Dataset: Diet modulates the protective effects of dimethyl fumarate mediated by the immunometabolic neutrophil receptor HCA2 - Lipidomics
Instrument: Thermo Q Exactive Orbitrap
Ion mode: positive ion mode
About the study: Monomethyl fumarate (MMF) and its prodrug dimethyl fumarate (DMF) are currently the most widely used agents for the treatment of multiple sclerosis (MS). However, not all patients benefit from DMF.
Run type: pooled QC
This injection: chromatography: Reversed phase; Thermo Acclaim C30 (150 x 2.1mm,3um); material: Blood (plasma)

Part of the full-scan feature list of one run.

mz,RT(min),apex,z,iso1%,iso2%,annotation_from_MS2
756.553,8.30,8.7e7,1,46,13,
744.553,8.30,2.9e7,1,46,12,C41H78NO8P [M+H]+
778.535,8.30,1.4e7,1,50,-,
1194.816,8.30,1.3e7,1,78,31,
806.568,8.46,1.5e9,1,50,15,PC 38:6; C46H80NO8P [M+H]+
703.573,8.46,3.4e8,1,45,10,
828.548,8.46,1.1e8,1,54,15,
1612.127,8.46,6.4e7,1,106,60,
725.555,8.46,4.2e7,1,45,9,
1634.109,8.46,3.6e7,1,117,63,
1531.115,8.46,2.3e7,1,104,49,
1509.133,8.46,2.3e7,1,103,50,
770.568,8.46,1.5e7,1,45,12,C43H81NO8P+
896.536,8.50,1.3e7,1,52,-,
1660.125,8.56,9.9e6,1,90,54,
832.582,8.60,2.4e8,1,53,15,C48H82NO8P [M+H]+
706.537,8.60,6.6e7,1,41,11,C38H76NO8P [M+H]+
854.565,8.60,3.1e7,1,52,15,C48H82NO8P [M+Na]+
728.519,8.60,8.8e6,1,42,-,
738.645,8.65,7.9e7,1,48,11,
760.627,8.69,2.0e7,1,44,11,
754.534,8.73,5.0e7,1,45,-,
792.588,8.73,9.1e6,1,51,11,C46H83NO7P+
822.521,8.73,7.0e6,-,-,-,
732.553,8.77,3.3e8,1,46,12,
1514.112,8.82,3.4e7,1,95,-,
764.521,8.82,1.2e7,1,49,14,C43H75NO8P+
729.589,8.82,9.2e6,1,53,13,C41H82N2O6P+
1536.094,8.82,7.3e6,1,100,-,
858.597,8.82,7.1e6,1,48,18,C50H84NO8P [M+H]+
782.568,8.87,3.3e9,1,49,-,
1564.128,8.87,2.7e8,1,97,50,
804.548,8.87,1.2e8,1,49,-,C44H80NO8P [M+Na]+
1586.109,8.87,5.1e7,1,114,67,
2368.673,8.87,2.0e7,1,89,49,
1586.611,8.87,1.7e7,1,75,43,
1977.392,8.87,1.5e7,2,122,-,
1978.895,8.87,1.4e7,1,39,-,
786.577,8.87,1.3e7,1,14,-,
1195.329,8.87,1.0e7,2,172,-,
2370.179,8.87,8.7e6,1,36,-,
1546.089,8.87,7.1e6,1,92,30,
1979.400,8.87,7.0e6,1,56,-,
1524.118,8.87,6.5e6,1,83,61,
570.545,8.92,1.9e7,1,38,7,
1600.120,8.92,9.3e6,1,57,-,
1600.623,8.92,6.9e6,-,-,-,
2381.679,8.92,6.6e6,-,-,-,
1991.905,8.92,6.3e6,-,-,-,
808.582,8.98,9.1e8,1,53,15,
1590.142,8.98,8.0e7,1,92,51,
830.564,8.98,4.4e7,1,53,-,
1612.124,8.98,2.4e7,1,104,63,
1616.159,8.98,1.9e7,1,101,48,
1563.112,9.04,2.2e7,-,-,-,
1562.109,9.04,1.3e7,-,-,-,
1954.898,9.04,1.0e7,1,57,-,
805.618,9.04,9.2e6,-,-,-,
1955.404,9.04,7.3e6,-,-,-,
1968.406,9.04,6.1e6,-,-,-,
1540.124,9.09,1.3e8,1,80,-,
1567.143,9.09,8.4e7,1,53,-,
758.511,9.09,2.5e7,1,38,19,
2321.178,9.09,1.2e7,1,112,82,
1563.622,9.09,1.2e7,-,-,-,
2320.672,9.09,9.4e6,1,163,-,
1527.114,9.09,8.0e6,2,215,-,
1895.905,9.09,7.4e6,-,-,-,
2273.688,9.09,7.1e6,1,162,101,
1906.400,9.09,6.1e6,2,163,-,
758.568,9.14,6.3e9,1,46,12,C42H80NO8P [M+H]+
1516.129,9.14,9.3e8,1,95,47,
780.549,9.14,2.3e8,1,50,-,C42H80NO8P [M+Na]+
1538.109,9.14,8.7e7,1,135,-,
1538.611,9.14,5.8e7,2,201,-,
2296.171,9.14,2.9e7,2,225,-,
1159.330,9.14,2.8e7,2,129,-,
2295.670,9.14,2.5e7,-,-,-,
2309.176,9.14,1.9e7,1,98,53,
1916.890,9.14,1.9e7,2,261,-,
1148.337,9.14,7.2e6,2,150,-,
705.588,9.14,6.3e6,1,38,-,SM 34:0;O2; C39H81N2O6P [M+H]+
1542.142,9.20,2.1e8,1,84,42,
1540.621,9.20,1.4e7,1,48,-,
1543.588,9.20,1.2e7,1,73,-,
790.571,9.20,9.8e6,1,47,-,PC O-38:7; C46H80NO7P [M+H]+
1556.096,9.20,5.8e6,2,217,-,
784.583,9.26,1.4e9,1,49,13,
1569.163,9.26,3.6e7,1,47,18,
740.522,9.26,1.9e7,1,46,-,
1172.337,9.26,1.5e7,2,117,-,
1564.627,9.26,1.4e7,1,73,34,
599.501,9.26,8.2e6,-,-,-,
1956.414,9.26,6.5e6,1,90,-,
1956.916,9.26,6.5e6,1,49,29,
1185.344,9.32,6.7e6,2,143,-,
806.565,9.37,8.4e7,1,48,-,C46H81NO8P+
820.583,9.37,1.4e7,1,53,15,C47H82NO8P [M+H]+
766.537,9.37,1.0e7,1,48,-,C43H77NO8P+
848.537,9.43,1.1e7,1,56,11,
874.554,9.43,9.8e6,1,54,15,
716.522,9.52,7.8e6,1,47,-,C39H75NO8P+
843.581,9.52,6.7e6,1,45,-,
753.613,9.57,7.2e8,1,45,12,
775.594,9.57,4.7e7,1,45,11,
830.565,9.57,4.0e7,1,49,-,
1511.173,9.57,9.6e6,1,76,44,
1583.172,9.57,7.6e6,1,103,48,
1614.142,9.57,6.1e6,1,95,-,
808.584,9.62,7.9e8,1,52,23,
627.534,9.62,1.6e8,1,44,11,
904.590,9.62,7.0e7,1,53,15,
752.607,9.62,4.5e7,-,-,-,
1592.159,9.62,4.0e7,1,95,60,
1537.189,9.62,3.6e7,1,89,42,
1561.188,9.62,3.6e7,1,91,54,
792.589,9.62,2.9e7,1,52,14,PC O-38:6; C46H82NO7P [M+H]+
887.563,9.62,2.6e7,1,52,15,
1568.158,9.62,2.4e7,1,81,37,
1616.158,9.62,2.1e7,1,97,81,
1506.217,9.62,1.5e7,1,93,42,
909.545,9.62,1.5e7,1,50,16,
1695.137,9.62,1.1e7,1,96,57,
1640.164,9.62,1.0e7,1,90,76,
1671.139,9.62,8.8e6,1,101,53,
1774.119,9.62,8.2e6,1,97,43,
1791.145,9.62,7.1e6,1,103,51,
746.570,9.69,3.8e7,1,47,12,C41H80NO8P [M+H]+
818.603,9.69,1.5e7,1,54,17,PC O-40:7; C48H84NO7P [M+H]+
748.528,9.69,6.4e6,1,58,-,
834.599,9.74,1.3e8,1,52,15,C48H84NO8P [M+H]+
766.574,9.74,4.3e7,1,50,-,C44H81NO7P+
832.581,9.78,1.9e7,1,50,-,C46H84NNaO8P+
856.582,9.78,1.3e7,1,50,16,
796.585,9.89,5.9e7,1,49,-,C45H83NO8P+
807.636,9.89,1.7e7,1,47,-,
603.535,9.89,1.4e7,1,42,10,
818.566,9.89,1.0e7,1,50,-,C45H82NNaO8P+
663.454,9.99,1.8e8,1,46,11,Tris(2;4-di-tert-butylphenyl)phosphate; C42H63O4P [M+H]+
685.435,9.99,5.5e7,1,47,11,
1342.928,9.99,3.2e7,1,91,43,
607.391,9.99,3.0e7,1,41,9,
680.480,9.99,2.5e7,1,48,12,
1347.883,9.99,2.4e7,1,95,45,
551.328,9.99,9.6e6,1,37,6,
768.591,10.16,9.4e7,1,48,13,C44H83NO7P+
790.572,10.16,1.7e7,1,48,-,
742.575,10.16,1.1e7,1,47,-,PC O-34:3; C42H80NO7P [M+H]+
772.586,10.20,1.0e8,1,49,13,C43H82NO8P [M+H]+
794.605,10.20,8.0e7,1,52,12,C46H84NO7P [M+H]+
794.568,10.20,1.7e7,1,51,-,C45H80NO8P [M+H]+
816.587,10.20,1.7e7,1,47,-,
798.600,10.20,1.1e7,1,49,14,
724.528,10.20,6.9e6,1,48,11,C41H75NO7P+
806.567,10.27,5.2e7,1,50,-,
832.583,10.27,1.9e7,1,50,-,C46H84NNaO8P+
874.554,10.27,9.1e6,1,52,13,
784.585,10.32,2.7e8,1,50,-,
812.606,10.32,1.7e7,1,19,-,
860.616,10.37,9.8e6,1,62,23,
1618.171,10.37,6.3e6,1,101,-,
1640.160,10.37,6.2e6,1,112,64,
834.601,10.43,5.9e8,1,54,17,C48H84NO8P [M+H]+
856.581,10.43,8.1e7,1,55,16,C48H84NO8P [M+Na]+
731.607,10.43,3.4e7,1,48,12,SM 36:1;O2; C41H83N2O6P [M+H]+
924.570,10.43,1.3e7,1,56,18,
1668.192,10.43,8.6e6,1,97,57,
1691.178,10.43,8.4e6,-,-,-,
753.587,10.43,7.2e6,1,41,-,C41H83N2NaO6P+
734.570,10.47,2.5e8,1,43,11,
744.590,10.47,2.9e7,1,44,12,
756.551,10.47,2.9e7,1,46,-,
1595.181,10.54,1.8e7,-,-,-,
850.553,10.54,1.4e7,-,-,-,
1616.159,10.54,8.9e6,1,103,-,
1516.127,10.54,8.1e6,1,94,64,
782.565,10.59,1.4e8,1,47,-,C42H82NNaO8P+
1494.146,10.59,1.5e7,1,91,48,
1610.129,10.59,6.7e6,1,111,57,
822.598,10.59,6.1e6,1,58,26,C47H85NO8P+
760.585,10.64,2.8e9,1,47,12,C42H82NO8P [M+H]+
1520.162,10.64,2.1e8,1,94,47,
1542.143,10.64,7.1e7,1,110,54,
1542.645,10.64,1.8e7,1,71,-,
1162.355,10.64,1.6e7,2,156,-,
2301.721,10.64,8.3e6,1,181,-,
2303.224,10.64,8.1e6,2,154,-,
2304.731,10.64,6.4e6,-,-,-,
1921.930,10.64,6.2e6,2,217,-,
1546.175,10.70,4.3e7,1,89,44,
1175.864,10.70,8.7e6,2,78,-,
1555.653,10.70,6.9e6,2,113,-,
851.557,10.70,6.7e6,-,-,-,
1568.158,10.74,2.3e7,1,100,-,
1570.176,10.81,7.8e7,1,97,-,
1592.158,10.81,2.3e7,1,109,-,
1573.190,10.81,1.8e7,1,29,-,
684.203,10.81,6.2e6,-,-,-,
810.601,10.86,2.8e9,1,50,14,C46H84NO8P [M+H]+
836.614,10.86,4.5e7,1,52,18,
2022.965,10.86,9.4e6,1,60,40,
1212.873,10.86,8.3e6,2,79,-,
2022.462,10.86,7.8e6,1,99,70,
1620.192,10.92,1.8e8,1,101,55,
1642.174,10.92,5.2e7,1,113,60,
1642.676,10.92,1.6e7,1,71,24,
1237.378,10.92,1.2e7,2,142,-,
2453.268,10.92,8.9e6,1,63,-,
832.581,10.98,1.3e8,1,52,-,C46H84NO8P [M+Na]+
900.569,10.98,1.6e7,1,55,15,
820.619,10.98,6.7e6,1,50,-,PC O-40:6; C48H86NO7P [M+H]+
1618.174,11.08,2.6e7,1,99,-,
629.550,11.08,1.4e7,1,50,-,
1213.881,11.08,8.0e6,2,101,-,
906.607,11.08,6.8e6,-,-,-,
809.649,11.08,6.7e6,-,-,-,
786.661,11.13,1.6e7,1,49,-,
814.616,11.13,1.3e7,1,20,-,
1546.178,11.13,1.1e7,1,87,46,
1607.180,11.13,9.3e6,2,96,-,
2405.776,11.13,6.5e6,1,47,28,
786.602,11.19,4.5e9,1,49,13,PC 36:2; C44H84NO8P [M+H]+
1572.194,11.19,4.2e8,1,96,49,
2380.269,11.19,2.2e7,2,219,-,
2379.769,11.19,1.6e7,-,-,-,
2393.775,11.19,9.9e6,-,-,-,
2394.278,11.19,8.4e6,1,40,-,
2370.280,11.19,7.9e6,1,73,-,
2370.784,11.19,7.0e6,1,56,-,
1594.176,11.24,7.1e7,1,121,-,
1594.677,11.24,2.7e7,1,75,26,
1986.970,11.24,1.3e7,2,216,-,
1583.184,11.24,9.5e6,2,192,-,
786.504,11.24,8.6e6,1,56,-,
1190.390,11.24,7.1e6,2,134,-,
2383.767,11.24,6.3e6,-,-,-,
1201.380,11.29,1.9e7,2,134,-,
808.582,11.34,1.5e8,1,49,-,
768.556,11.34,2.4e7,1,46,12,
1554.147,11.34,1.2e7,1,95,52,
627.534,11.34,7.9e6,1,41,-,
1662.162,11.34,7.0e6,1,118,62,
876.570,11.44,2.3e7,1,53,13,
744.555,11.69,1.5e7,1,45,13,
796.622,11.69,1.4e7,1,53,14,
822.637,11.69,9.9e6,1,52,-,PC O-40:5; C48H88NO7P [M+H]+
603.535,11.69,7.0e6,1,44,-,
926.586,11.71,1.0e7,1,55,19,
862.632,11.71,6.4e6,1,56,16,PC 42:6; C50H88NO8P [M+H]+
836.616,11.76,3.4e8,1,52,16,
858.598,11.76,5.2e7,1,57,16,
1670.208,11.76,7.5e6,1,109,84,
812.618,11.82,3.7e8,1,52,15,C46H86NO8P [M+H]+
834.599,11.82,5.6e7,1,54,-,C46H86NNaO8P+
774.602,11.82,3.3e7,1,50,13,
902.586,11.82,1.2e7,1,57,17,
820.622,11.82,7.6e6,1,52,-,PC O-40:6; C48H86NO7P [M+H]+
1646.206,11.82,6.0e6,1,81,-,
776.560,11.86,7.3e6,1,51,14,
794.607,11.96,6.4e6,1,52,-,C46H84NO7P [M+H]+
720.592,11.99,1.6e7,1,46,11,
746.608,12.07,3.8e7,1,46,12,
824.617,12.07,1.8e7,1,52,15,C47H86NO8P [M+H]+
768.590,12.07,6.5e6,1,50,-,
752.560,12.40,9.2e6,1,48,12,
800.618,12.45,5.5e7,1,50,14,C45H86NO8P [M+H]+
838.631,12.45,4.0e7,1,53,17,
796.623,12.45,2.5e7,1,51,15,
1482.906,12.45,1.6e7,1,80,36,
822.598,12.45,1.1e7,1,46,-,C45H86NNaO8P+
1504.887,12.45,9.4e6,1,82,39,
1499.932,12.45,7.7e6,1,83,38,
860.614,12.45,7.7e6,1,54,-,
812.617,12.54,1.7e8,1,52,-,C46H87NO8P+
834.598,12.54,3.3e7,1,51,-,C46H86NNaO8P+
758.222,12.54,2.1e7,1,74,60,
605.475,12.54,8.5e6,1,39,9,C35H66O6 [M+Na]+
902.586,12.54,7.1e6,1,50,-,
785.654,12.70,1.3e7,1,50,13,
1456.890,12.70,9.9e6,1,77,36,
1478.872,12.70,6.0e6,1,78,35,
784.584,12.77,1.1e7,1,48,-,C42H84NNaO8P+
759.638,12.77,7.9e6,1,49,14,C43H87N2O6P [M+H]+
762.601,12.83,6.2e7,1,47,13,C42H85NO8P+
772.622,12.83,1.1e7,1,49,14,C44H87NO7P+
788.617,12.92,1.1e9,1,49,13,C44H86NO8P [M+H]+
810.597,12.92,1.5e8,1,51,-,C44H86NNaO8P+
811.666,12.97,7.2e7,1,53,15,C47H92N2O6P+
1598.205,12.97,3.7e7,1,104,53,
1576.224,12.97,3.3e7,1,99,52,
1204.402,12.97,7.1e6,2,163,-,
788.693,12.97,6.9e6,1,49,14,
878.585,13.03,2.6e7,1,50,14,
833.649,13.03,1.6e7,1,49,13,C47H91N2O6P [M+Na]+
814.633,13.32,4.0e7,1,52,15,C46H88NO8P [M+H]+
785.656,13.32,1.1e7,1,53,13,
838.632,13.32,9.2e6,1,51,23,
610.541,13.36,1.4e7,1,39,8,
799.671,13.86,8.0e6,1,52,14,C46H92N2O6P+
802.633,14.26,6.6e6,1,49,14,PC 37:1; C45H88NO8P [M+H]+
832.241,14.32,8.1e6,1,81,71,
548.503,14.45,9.0e7,1,40,8,
553.458,14.45,1.7e7,1,40,8,
475.414,14.45,1.7e7,1,35,6,
419.351,14.45,7.6e6,1,29,5,C27H47O3+
617.511,14.57,7.6e6,1,42,10,
799.669,14.57,6.2e6,1,49,13,C46H92N2O6P+
643.526,14.66,8.4e6,1,42,10,
633.506,14.69,3.3e7,1,41,9,C37H70NaO6+
628.551,14.69,2.0e7,1,42,9,TG 34:0; C37H70O6 [M+NH4]+
1244.023,14.71,6.1e6,1,81,35,
824.651,14.83,8.9e6,1,53,21,
813.684,14.87,2.8e8,1,53,15,C47H93N2O6P [M+H]+
835.664,14.87,1.0e8,1,52,14,C47H93N2NaO6P+
903.652,14.87,1.1e7,1,53,15,
1484.918,14.87,1.0e7,1,83,39,
1648.340,14.87,7.7e6,1,106,62,
816.647,15.04,1.1e7,1,53,16,C46H90NO8P [M+H]+
790.632,15.07,1.1e7,1,48,14,C44H89NO8P+
787.669,15.13,5.3e7,1,51,13,
809.651,15.13,1.6e7,1,48,13,
832.663,15.23,1.6e7,1,55,15,
806.650,15.44,8.8e6,1,50,14,
801.686,16.02,2.9e7,1,51,14,
823.667,16.02,7.0e6,1,49,14,
656.581,16.34,1.3e8,1,44,10,TG 36:0; C39H74O6 [M+NH4]+
661.536,16.34,1.2e8,1,43,10,C39H74NaO6+
1300.083,16.34,6.2e7,1,86,39,
439.377,16.34,2.9e7,1,28,5,C27H51O4+
677.509,16.34,8.7e6,1,43,12,
670.610,16.53,1.0e7,1,48,12,
815.700,16.78,6.5e7,1,52,15,C47H96N2O6P+
837.681,16.78,1.6e7,1,53,15,
834.679,16.91,1.0e7,1,54,15,
684.612,17.61,1.9e8,1,45,12,TG 38:0; C41H78O6 [M+NH4]+
689.567,17.61,1.4e8,1,46,11,C41H78NaO6+
1356.146,17.61,7.7e7,1,92,43,
467.408,17.61,5.2e7,1,30,6,C29H55O4+
439.377,17.61,1.6e7,1,31,5,C27H52O5 [M+H-H2O]+
705.541,17.61,9.0e6,1,47,15,
1351.191,17.61,7.0e6,1,97,49,
1382.161,17.67,1.0e7,1,94,46,
710.627,17.69,2.3e7,1,47,14,TG 40:1; C43H80O6 [M+NH4]+
715.583,17.69,2.0e7,1,45,12,C43H80O6 [M+Na]+
736.645,17.83,1.6e7,1,50,13,
741.599,17.85,1.9e7,1,50,13,
672.627,17.97,1.3e7,1,47,12,
632.634,17.97,6.3e6,1,47,11,Cer 42:1;O2; C42H83NO3 [M+H-H2O]+
817.610,18.40,1.6e7,1,61,18,
812.655,18.40,7.7e6,1,58,18,
795.629,18.40,6.0e6,1,60,19,
467.408,18.65,2.3e7,1,31,6,C29H55O4+
712.643,18.69,1.8e8,1,48,13,TG 40:0; C43H82O6 [M+NH4]+
738.658,18.69,1.2e8,1,52,14,
717.598,18.69,1.1e8,1,47,12,C43H82O6 [M+Na]+
743.613,18.69,6.7e7,1,50,14,
495.439,18.69,5.0e7,1,34,7,
1412.208,18.69,4.6e7,1,94,47,
1438.223,18.69,4.3e7,1,97,49,
521.455,18.69,3.6e7,1,38,7,C33H62O5 [M+H-H2O]+
439.377,18.69,1.4e7,1,31,5,C27H52O5 [M+H-H2O]+
1464.239,18.69,1.1e7,1,103,53,
733.572,18.69,6.3e6,1,45,18,
1407.253,18.69,6.2e6,1,95,58,
764.675,18.82,2.3e7,1,54,15,
769.629,18.82,2.1e7,1,53,14,
942.753,18.88,1.6e7,1,69,24,TG 58:11; C61H96O6 [M+NH4]+
992.768,18.88,1.4e7,1,73,27,TG 62:14; C65H98O6 [M+NH4]+
947.708,18.88,1.2e7,1,65,23,
997.723,18.88,1.0e7,1,72,25,
790.690,18.88,6.2e6,1,53,15,TG 46:3; C49H88O6 [M+NH4]+
816.707,18.99,2.9e7,1,56,17,
821.662,18.99,2.4e7,1,58,18,
968.769,19.15,4.0e7,1,69,26,
973.724,19.15,2.8e7,1,70,24,
918.754,19.15,2.6e7,1,63,22,
923.708,19.15,1.8e7,1,65,22,
894.753,19.39,6.3e7,1,64,-,
899.708,19.39,3.0e7,1,63,21,
944.769,19.42,2.2e8,1,66,24,
949.723,19.42,1.0e8,1,67,23,
965.696,19.42,8.7e6,1,66,29,
842.721,19.42,5.8e6,1,59,-,TG 50:5; C53H92O6 [M+NH4]+
999.738,19.49,6.7e6,1,67,-,
766.690,19.52,1.7e8,1,53,14,TG 44:1; C47H88O6 [M+NH4]+
771.645,19.52,6.8e7,1,51,13,C47H88O6 [M+Na]+
549.486,19.52,2.3e7,1,38,7,C35H66O5 [M+H-H2O]+
521.455,19.52,2.2e7,1,34,-,C33H62O5 [M+H-H2O]+
868.737,19.52,1.9e7,1,61,-,
994.783,19.52,1.9e7,1,68,-,C65H104NO6+
1520.302,19.52,1.5e7,1,103,55,
873.692,19.52,7.0e6,1,58,-,
740.675,19.56,1.6e8,1,51,14,
745.630,19.56,7.4e7,1,49,13,
523.471,19.56,2.8e7,1,37,8,
1494.287,19.56,2.6e7,1,104,56,
495.439,19.56,2.6e7,1,34,7,
1468.271,19.56,2.1e7,1,101,49,
467.408,19.56,2.0e7,1,34,5,C29H55O4+
1546.318,19.63,6.9e6,1,96,58,
